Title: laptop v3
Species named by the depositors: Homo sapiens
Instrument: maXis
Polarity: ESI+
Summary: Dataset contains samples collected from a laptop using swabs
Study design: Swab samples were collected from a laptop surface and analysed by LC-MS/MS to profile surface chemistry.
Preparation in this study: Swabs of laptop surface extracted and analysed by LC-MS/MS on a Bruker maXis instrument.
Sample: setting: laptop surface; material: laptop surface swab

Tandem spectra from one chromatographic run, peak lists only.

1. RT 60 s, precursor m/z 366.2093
peak 150.1725 81
peak 153.0247 78
peak 166.0558 77
peak 167.0655 64
peak 173.0291 86
peak 178.1405 80
peak 189.0838 78
peak 198.9710 70
peak 203.0634 97
peak 205.0863 66
peak 223.0951 67
peak 230.0718 70
peak 230.0990 66
peak 231.1075 73
peak 234.9960 83
peak 251.1513 67
peak 265.0211 67
peak 288.0997 81
peak 324.3372 100
peak 331.4012 80
peak 339.2184 66
peak 364.1764 70

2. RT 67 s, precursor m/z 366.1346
peak 137.1091 26
peak 143.1082 27
peak 151.1046 27
peak 154.9987 24
peak 157.0801 24
peak 183.0980 68
peak 184.1266 28
peak 188.0651 25
peak 193.0746 24
peak 199.0381 36
peak 205.0753 46
peak 205.1351 24
peak 206.0986 27
peak 209.0739 55
peak 210.0916 25
peak 223.0889 25
peak 281.0385 28
peak 297.2155 29
peak 315.2025 25
peak 339.7933 32
peak 364.0963 25
peak 366.1400 100

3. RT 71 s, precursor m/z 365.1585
peak 109.0215 58
peak 127.0110 50
peak 137.0392 54
peak 139.9902 64
peak 147.0744 57
peak 150.1479 55
peak 163.0927 51
peak 187.0548 55
peak 188.0678 100
peak 205.0553 56
peak 205.1037 57
peak 207.0625 74
peak 210.0915 56
peak 229.1465 54
peak 233.0701 52
peak 234.0799 58
peak 239.0917 55
peak 243.0972 51
peak 253.0137 52
peak 269.9565 55
peak 284.0367 55
peak 349.2263 55

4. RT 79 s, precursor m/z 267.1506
peak 88.0575 55
peak 121.0874 66
peak 123.0450 70
peak 125.0935 75
peak 140.0445 63
peak 152.0694 59
peak 159.1180 71
peak 172.0966 59
peak 179.0360 61
peak 181.0558 54
peak 182.0927 62
peak 183.0814 76
peak 199.0861 61
peak 204.9474 62
peak 207.0307 57
peak 208.0964 57
peak 234.9442 55
peak 249.1492 66
peak 250.1430 62
peak 253.0648 68
peak 265.0139 59
peak 265.1423 100

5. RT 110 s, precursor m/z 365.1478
peak 120.0786 53
peak 145.8425 44
peak 159.1154 45
peak 165.0643 48
peak 169.8113 51
peak 172.0704 48
peak 181.0476 49
peak 183.0933 55
peak 188.0683 81
peak 193.0692 57
peak 195.8058 44
peak 196.9399 49
peak 203.0502 47
peak 205.0787 44
peak 209.0754 45
peak 212.0967 48
peak 214.0733 51
peak 221.1569 55
peak 225.1073 56
peak 238.9967 49
peak 243.0902 51
peak 299.1866 100

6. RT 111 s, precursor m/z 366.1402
peak 146.9663 63
peak 163.0805 72
peak 168.0825 57
peak 172.0446 49
peak 181.0934 63
peak 183.1005 100
peak 185.0889 55
peak 204.0633 58
peak 207.0224 57
peak 209.0830 82
peak 209.1219 71
peak 222.9648 49
peak 223.0895 66
peak 223.1489 72
peak 227.2248 50
peak 235.1335 49
peak 237.1165 68
peak 249.1517 51
peak 277.8584 50
peak 299.1872 59
peak 316.0052 80
peak 351.1250 64

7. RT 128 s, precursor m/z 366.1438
peak 81.8906 36
peak 91.0551 37
peak 163.0981 36
peak 169.0815 38
peak 197.0740 39
peak 199.9709 40
peak 211.0816 36
peak 243.0160 40
peak 243.1030 39
peak 244.1145 95
peak 245.1190 45
peak 247.0936 38
peak 253.0965 37
peak 255.0933 45
peak 261.0378 48
peak 264.0760 38
peak 270.1563 46
peak 292.9736 42
peak 331.8467 39
peak 364.2183 36
peak 364.2677 37
peak 366.1394 100

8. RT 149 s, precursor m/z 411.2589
peak 116.0718 8
peak 126.0675 7
peak 147.0436 7
peak 149.0954 10
peak 171.0889 7
peak 171.1502 10
peak 174.9915 7
peak 181.0454 7
peak 185.1729 8
peak 187.0728 8
peak 209.0800 10
peak 211.0944 16
peak 213.1221 100
peak 214.1221 21
peak 225.0477 7
peak 237.1044 7
peak 241.1447 9
peak 259.0662 7
peak 263.0854 7
peak 279.1628 7
peak 320.6529 8
peak 396.7492 7

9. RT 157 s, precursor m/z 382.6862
peak 129.1007 45
peak 147.1107 27
peak 155.0787 18
peak 167.0801 100
peak 178.0491 27
peak 181.0977 18
peak 185.0949 18
peak 195.0767 38
peak 196.0610 52
peak 209.0734 22
peak 215.1398 62
peak 217.1316 38
peak 223.0916 22
peak 226.1587 22
peak 244.1644 81
peak 245.1632 18
peak 246.1752 20
peak 259.0727 31
peak 264.1359 21
peak 286.1873 20
peak 341.6774 26
peak 381.1812 18

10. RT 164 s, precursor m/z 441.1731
peak 105.0780 14
peak 111.0449 18
peak 123.1154 13
peak 141.0251 12
peak 145.0664 15
peak 153.0739 12
peak 163.0802 12
peak 174.0717 12
peak 185.0893 11
peak 189.0918 11
peak 227.0627 11
peak 241.1410 13
peak 242.1333 16
peak 247.0279 11
peak 251.1233 24
peak 251.1431 11
peak 265.1469 17
peak 275.0940 11
peak 305.1768 12
peak 322.1137 12
peak 331.0791 11
peak 441.1751 100

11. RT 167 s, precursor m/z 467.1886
peak 91.0513 8
peak 121.0372 8
peak 124.0402 12
peak 133.1130 8
peak 137.0582 19
peak 167.2122 9
peak 181.0533 17
peak 184.0768 10
peak 209.0741 9
peak 235.0298 8
peak 237.1256 8
peak 241.1399 15
peak 241.9943 9
peak 251.1248 16
peak 267.1604 16
peak 268.0982 14
peak 279.1193 17
peak 281.1293 12
peak 283.1541 8
peak 285.0713 13
peak 287.1229 13
peak 467.1878 100

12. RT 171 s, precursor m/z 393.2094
peak 117.0666 13
peak 122.0433 12
peak 129.0699 12
peak 137.0231 14
peak 137.0627 22
peak 151.0753 14
peak 174.0638 13
peak 176.0632 14
peak 192.0716 12
peak 198.9667 13
peak 203.0021 12
peak 209.0887 22
peak 212.2184 14
peak 229.0505 14
peak 243.1058 14
peak 293.0756 13
peak 303.0616 13
peak 327.1976 15
peak 335.2238 13
peak 349.1563 14
peak 377.1922 14
peak 393.2077 100

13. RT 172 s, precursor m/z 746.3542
peak 124.0460 33
peak 129.1077 18
peak 139.0881 21
peak 167.0841 28
peak 198.1108 18
peak 205.0413 23
peak 217.1323 34
peak 244.1660 100
peak 245.1709 27
peak 249.1105 46
peak 259.0732 36
peak 264.1335 25
peak 292.1496 18
peak 293.1334 23
peak 295.1634 18
peak 385.1484 24
peak 467.1959 36
peak 468.2013 27
peak 558.2650 18
peak 642.8343 18
peak 682.3635 22
peak 746.3464 54

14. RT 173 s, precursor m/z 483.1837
peak 106.9719 14
peak 133.0971 13
peak 137.0614 13
peak 143.0488 18
peak 170.0940 13
peak 178.1459 17
peak 181.0557 22
peak 203.0447 14
peak 221.0594 14
peak 229.1277 14
peak 230.0840 16
peak 265.0844 14
peak 265.1296 14
peak 267.1545 16
peak 269.0920 13
peak 281.1351 13
peak 283.1521 32
peak 285.0368 14
peak 297.1133 19
peak 373.2522 15
peak 481.2591 44
peak 483.1833 100

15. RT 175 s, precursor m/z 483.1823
peak 122.0367 23
peak 129.0970 13
peak 131.0473 14
peak 137.0611 30
peak 142.0281 13
peak 183.9191 15
peak 215.1317 17
peak 237.0966 16
peak 265.0908 24
peak 265.1272 17
peak 267.1510 20
peak 275.0941 17
peak 282.0901 19
peak 285.1084 17
peak 297.1130 16
peak 328.1479 14
peak 335.0966 19
peak 374.3747 15
peak 393.1721 22
peak 416.0602 14
peak 481.2635 35
peak 483.1890 100

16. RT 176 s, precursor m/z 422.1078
peak 45.9605 12
peak 99.0481 11
peak 106.0289 32
peak 108.0253 11
peak 121.0786 11
peak 122.0345 26
peak 123.0455 18
peak 124.0407 100
peak 137.0229 50
peak 137.0642 13
peak 148.0214 11
peak 167.0763 16
peak 179.0333 17
peak 181.1136 11
peak 204.0801 14
peak 234.0703 11
peak 251.0806 11
peak 268.0866 30
peak 269.0855 13
peak 290.1147 13
peak 337.1379 12
peak 404.1067 20

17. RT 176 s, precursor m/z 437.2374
peak 96.9877 12
peak 112.0824 12
peak 131.0814 11
peak 149.1023 11
peak 161.0577 28
peak 167.0733 15
peak 171.0782 11
peak 175.0726 12
peak 179.0280 12
peak 186.9680 13
peak 192.0401 12
peak 206.8505 12
peak 227.0687 13
peak 236.1099 11
peak 244.0679 12
peak 250.0875 11
peak 252.1388 13
peak 253.1881 14
peak 263.1201 12
peak 267.1611 14
peak 433.0995 14
peak 437.2364 100

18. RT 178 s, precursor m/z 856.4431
peak 155.0811 100
peak 169.1012 25
peak 184.1539 24
peak 186.1260 22
peak 205.0470 34
peak 244.1364 25
peak 249.1036 22
peak 283.8262 22
peak 284.1248 89
peak 285.1316 21
peak 323.1961 23
peak 369.2110 27
peak 393.1880 22
peak 397.2085 80
peak 399.2143 23
peak 468.2843 19
peak 478.2482 24
peak 496.2760 30
peak 498.2314 25
peak 569.1871 20
peak 643.3285 41
peak 644.3447 45

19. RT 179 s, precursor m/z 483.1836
peak 137.0584 30
peak 181.0551 6
peak 193.0678 6
peak 194.0769 6
peak 195.0779 6
peak 209.0964 5
peak 212.0840 6
peak 215.1512 5
peak 222.0682 6
peak 223.0726 9
peak 227.0651 6
peak 239.1307 6
peak 253.1439 7
peak 265.0904 11
peak 266.0911 5
peak 267.1146 6
peak 267.1588 6
peak 285.1124 10
peak 297.1093 9
peak 298.1169 8
peak 481.2613 100
peak 483.1852 24

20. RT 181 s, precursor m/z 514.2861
peak 123.0403 15
peak 128.1071 13
peak 159.0747 21
peak 163.0776 15
peak 167.0692 17
peak 181.0528 18
peak 183.1532 19
peak 187.0710 16
peak 192.0120 12
peak 213.0490 13
peak 229.1559 100
peak 230.1536 14
peak 251.1367 12
peak 253.1417 14
peak 265.1433 15
peak 267.1548 55
peak 268.1628 14
peak 269.1596 15
peak 271.1108 26
peak 281.1239 15
peak 311.1140 13
peak 467.0730 13

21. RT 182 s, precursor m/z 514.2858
peak 120.0892 10
peak 153.0526 12
peak 159.0751 14
peak 167.0689 17
peak 176.0499 9
peak 181.0470 17
peak 187.0766 15
peak 190.0610 11
peak 211.0766 12
peak 217.1696 9
peak 229.1546 32
peak 230.1579 13
peak 253.1467 11
peak 257.1287 9
peak 265.0853 9
peak 267.1560 100
peak 268.1601 16
peak 269.1739 10
peak 283.1494 11
peak 295.1247 12
peak 387.6516 9
peak 409.2214 9

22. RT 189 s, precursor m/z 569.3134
peak 151.0437 13
peak 181.0508 14
peak 182.1624 13
peak 187.1102 15
peak 198.1248 13
peak 205.0499 16
peak 209.0497 12
peak 226.1168 16
peak 230.1088 17
peak 243.1212 17
peak 253.1121 14
peak 267.1617 20
peak 297.1632 18
peak 306.1350 17
peak 307.1543 27
peak 309.1156 12
peak 323.1437 31
peak 325.1983 16
peak 339.1960 18
peak 365.1294 13
peak 387.1470 19
peak 569.3129 100

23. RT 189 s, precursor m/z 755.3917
peak 167.0804 24
peak 181.0508 24
peak 184.1074 14
peak 185.1061 13
peak 195.0807 13
peak 212.1044 63
peak 226.1187 17
peak 229.1537 100
peak 230.1571 13
peak 301.1525 13
peak 316.1551 13
peak 343.2003 18
peak 377.2115 12
peak 397.1412 13
peak 413.1854 15
peak 415.1682 14
peak 423.2233 12
peak 440.2519 39
peak 441.2388 16
peak 472.2480 12
peak 513.2219 12
peak 624.2808 13

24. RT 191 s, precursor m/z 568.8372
peak 181.0463 14
peak 205.0477 20
peak 213.0854 25
peak 228.1629 10
peak 230.1136 100
peak 231.1159 16
peak 251.1217 14
peak 267.1541 46
peak 293.1439 10
peak 307.1508 58
peak 308.1533 12
peak 309.1404 16
peak 309.1716 12
peak 311.1750 10
peak 323.1476 59
peak 324.1480 16
peak 325.1553 10
peak 326.2883 11
peak 339.2050 20
peak 468.2465 34
peak 468.3106 10
peak 567.2786 13

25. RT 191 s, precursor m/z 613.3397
peak 151.0384 8
peak 181.0487 38
peak 183.0546 6
peak 191.0742 9
peak 225.0709 7
peak 235.1363 7
peak 247.0876 6
peak 265.1436 6
peak 267.1555 19
peak 268.1633 8
peak 277.0757 6
peak 316.1215 8
peak 323.1398 6
peak 349.2010 8
peak 351.1795 16
peak 353.1882 6
peak 354.2053 7
peak 355.2156 8
peak 356.2328 10
peak 367.1893 8
peak 369.2202 9
peak 613.3401 100

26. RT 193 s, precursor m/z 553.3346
peak 131.0929 17
peak 145.0238 24
peak 155.1193 25
peak 167.0731 37
peak 170.0707 21
peak 177.0516 31
peak 181.0508 86
peak 183.0612 21
peak 187.0742 24
peak 195.1055 19
peak 197.0880 17
peak 200.1367 36
peak 229.1542 79
peak 265.1435 22
peak 267.1572 65
peak 279.1192 24
peak 291.0708 17
peak 291.1115 19
peak 307.1520 65
peak 309.1619 34
peak 326.2089 100
peak 327.2078 40

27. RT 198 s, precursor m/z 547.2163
peak 93.9081 7
peak 107.0440 9
peak 123.0427 7
peak 126.1299 8
peak 129.0746 8
peak 137.0585 10
peak 151.0390 13
peak 167.0657 8
peak 174.1401 7
peak 181.0522 10
peak 209.0443 14
peak 221.1159 7
peak 265.0757 7
peak 267.1572 14
peak 283.1489 10
peak 285.1315 21
peak 301.0996 9
peak 307.1530 19
peak 322.1819 8
peak 351.1697 9
peak 389.6948 7
peak 547.2141 100

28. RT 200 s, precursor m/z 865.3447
peak 167.0682 5
peak 185.0396 4
peak 285.1305 43
peak 286.1281 7
peak 440.1458 6
peak 441.1480 9
peak 603.2043 100
peak 604.2065 30
peak 605.2101 11

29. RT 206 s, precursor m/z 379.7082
peak 107.0815 15
peak 125.0963 48
peak 135.0787 14
peak 143.1156 15
peak 149.0933 18
peak 163.1107 14
peak 171.1013 100
peak 172.1078 26
peak 181.0500 14
peak 183.1099 18
peak 189.1130 30
peak 191.0681 20
peak 199.1178 20
peak 217.1363 30
peak 229.1218 16
peak 245.1285 24
peak 248.1410 36
peak 250.1576 17
peak 268.1717 16
peak 361.1974 17
peak 363.1686 14
peak 377.2241 20

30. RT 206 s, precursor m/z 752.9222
peak 215.1392 25
peak 217.1385 29
peak 227.1039 24
peak 245.1315 30
peak 268.1668 20
peak 324.1118 19
peak 340.1601 20
peak 344.1828 100
peak 351.1812 20
peak 383.2027 22
peak 415.2382 24
peak 470.2761 19
peak 489.2242 25
peak 522.2714 19
peak 550.2977 20
peak 588.2980 43
peak 635.3642 18
peak 636.3527 19
peak 638.3508 25
peak 653.3614 56
peak 654.3651 19
peak 751.3307 19
